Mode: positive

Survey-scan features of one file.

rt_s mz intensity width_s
237 333.040 3.3e1 2
237 451.118 2.0e1 4
237 630.148 1.5e1 4
237 545.043 3.7e1 4
237 644.163 3.7e1 4
237 111.020 3.3e1 15
237 649.112 2.6e1 3
237 459.186 2.1e1 3
238 757.214 3.6e1 4
238 158.006 1.3e1 8
239 141.963 4.3e1 10
239 640.275 1.9e1 3
239 111.984 1.6e1 6
239 112.960 1.4e1 4
239 115.966 1.6e1 9
239 159.964 9.1e0 6
240 557.258 2.8e1 3
240 114.970 1.0e1 10
241 112.963 1.6e1 8
242 207.138 1.9e1 3
242 143.965 1.3e1 4
242 154.994 1.0e1 4
243 653.309 4.5e1 5
243 355.071 2.5e1 5
243 171.995 1.1e1 4
243 661.313 1.5e1 3
243 112.015 1.2e1 3
244 437.227 3.5e1 3
245 589.139 2.3e1 5
245 1750.391 2.6e1 2
245 584.123 2.3e1 3
245 310.034 1.7e1 4
246 959.148 2.8e1 3
247 728.208 2.6e1 3
248 361.051 3.0e1 4
248 613.169 1.7e1 2
248 111.984 1.2e1 3
248 197.122 1.0e1 4
248 633.133 1.0e1 6
249 141.959 3.1e1 4
249 186.962 3.3e1 8
249 691.323 1.5e1 4
250 151.040 4.9e1 3
250 159.103 2.6e1 5
250 1035.257 1.2e1 3
250 169.981 1.1e1 7
251 664.074 4.9e1 3
251 566.659 3.4e1 3
251 592.611 3.0e1 3
251 603.113 3.0e1 4
251 900.638 1.9e1 2
252 330.549 3.1e1 3
252 591.606 1.9e1 3
252 551.153 1.7e1 3
252 112.016 1.5e1 8
253 579.176 1.1e1 3
253 111.988 1.8e1 4
253 708.082 1.2e1 5
253 613.161 9.1e0 3
254 476.313 2.5e1 2
255 757.222 3.2e1 4
255 361.158 1.4e1 4
256 145.933 1.3e1 6
257 169.976 1.4e1 5
257 237.189 3.8e1 4
257 115.964 1.6e1 9
257 156.973 1.0e1 3
258 552.318 3.9e1 2
258 1837.411 2.6e1 3
258 528.042 1.2e1 3
258 100.506 1.1e1 15
259 636.246 2.9e1 2
260 110.019 1.2e1 17
261 279.173 3.0e1 3
261 145.933 1.3e1 5
261 593.156 3.3e1 6
261 817.221 1.6e1 3
262 612.165 1.7e1 13
262 535.148 1.3e1 3
262 186.957 3.3e1 20
262 737.160 1.2e1 4
263 159.969 1.3e1 4
263 141.961 4.1e1 14
263 608.965 1.3e1 6
263 169.979 1.3e1 11
263 145.933 1.3e1 5
264 611.163 4.0e1 20
264 784.152 3.3e1 3
264 105.033 3.1e1 2
264 1183.236 1.8e1 2
264 427.030 1.7e1 3
265 758.779 5.0e1 3
265 781.194 2.4e1 3
265 110.020 1.2e1 5
265 665.085 3.3e1 5
266 872.521 1.6e1 4
266 841.132 5.1e1 3
266 1465.298 3.8e1 3
266 1411.386 3.6e1 2
266 559.050 2.4e1 3
266 545.205 1.4e1 4
267 840.134 4.4e1 3
267 786.219 3.0e1 3
267 663.131 2.4e1 3
267 803.192 1.5e1 4
267 340.050 2.3e1 4
267 594.168 9.3e0 4
268 577.162 2.6e1 6
269 736.749 2.3e1 5
270 579.173 4.7e1 6
270 737.754 1.5e1 4
270 114.972 1.2e1 6
271 112.016 1.5e1 14
271 112.964 1.1e1 4
271 514.900 2.8e1 3
272 801.225 4.6e1 3
272 772.231 1.6e1 4
272 566.165 1.2e1 5
272 201.123 1.3e1 3
272 158.004 1.1e1 5
273 715.139 4.8e1 3
273 705.136 1.6e1 3
273 332.221 3.5e1 4
274 593.166 4.5e1 4
274 455.096 2.0e1 4
275 147.047 1.4e1 2
275 480.219 1.4e1 4
275 610.203 1.0e1 4
276 141.962 4.9e1 16
276 115.963 1.7e1 6
276 171.992 1.2e1 11
277 169.983 1.3e1 11
277 158.006 1.1e1 4
277 110.018 1.9e1 4
279 581.151 2.6e1 5
279 100.507 1.2e1 3
279 596.161 2.2e1 5
279 115.967 1.5e1 4
280 554.215 2.1e1 2
280 156.969 1.2e1 4
280 145.931 1.1e1 5
280 111.983 2.3e1 18
280 111.519 9.1e0 5
281 609.169 3.0e1 5
281 596.180 2.3e1 4
281 610.196 1.2e1 5
281 100.510 9.1e0 5
282 789.201 3.3e1 2
282 609.182 3.3e1 6
282 756.186 1.4e1 4
282 117.937 1.1e1 4
282 545.209 4.1e1 2
283 169.976 1.7e1 4
284 589.197 1.7e1 5
285 158.004 1.7e1 5
285 790.148 1.3e1 3
285 735.888 1.2e1 4
285 159.968 1.2e1 3
286 344.257 3.4e1 3
286 831.243 2.1e1 4
287 596.171 2.1e1 5
287 437.991 1.3e1 4
288 115.965 1.7e1 7
288 100.507 1.1e1 5
288 139.025 1.1e1 3
288 141.962 4.3e1 14
289 171.996 1.1e1 6
290 158.008 1.5e1 4
291 207.071 3.3e1 3
291 856.136 2.9e1 2
291 154.997 1.2e1 4
292 428.072 3.3e1 3
292 758.026 2.4e1 4
292 147.045 4.5e1 4
292 678.096 3.7e1 4
292 813.181 2.8e1 4
292 840.130 2.1e1 4
292 824.640 1.7e1 4
292 165.057 1.2e1 4
292 794.640 1.2e1 4
293 1541.442 3.6e1 3
293 782.673 3.4e1 3
293 1512.417 3.1e1 3
293 1563.411 2.3e1 2
293 398.059 2.0e1 4
293 1233.326 1.8e1 4
293 799.684 1.7e1 3
293 596.160 1.6e1 4
293 413.065 4.2e1 3
293 783.164 3.7e1 3
293 797.670 3.4e1 4
293 828.145 1.9e1 4
293 1533.413 1.8e1 3
293 433.113 1.5e1 3
293 1626.322 1.4e1 3
293 182.970 1.1e1 5
294 1595.350 5.1e1 3
294 1594.367 4.3e1 4
294 1566.347 3.5e1 3
294 809.625 2.3e1 2
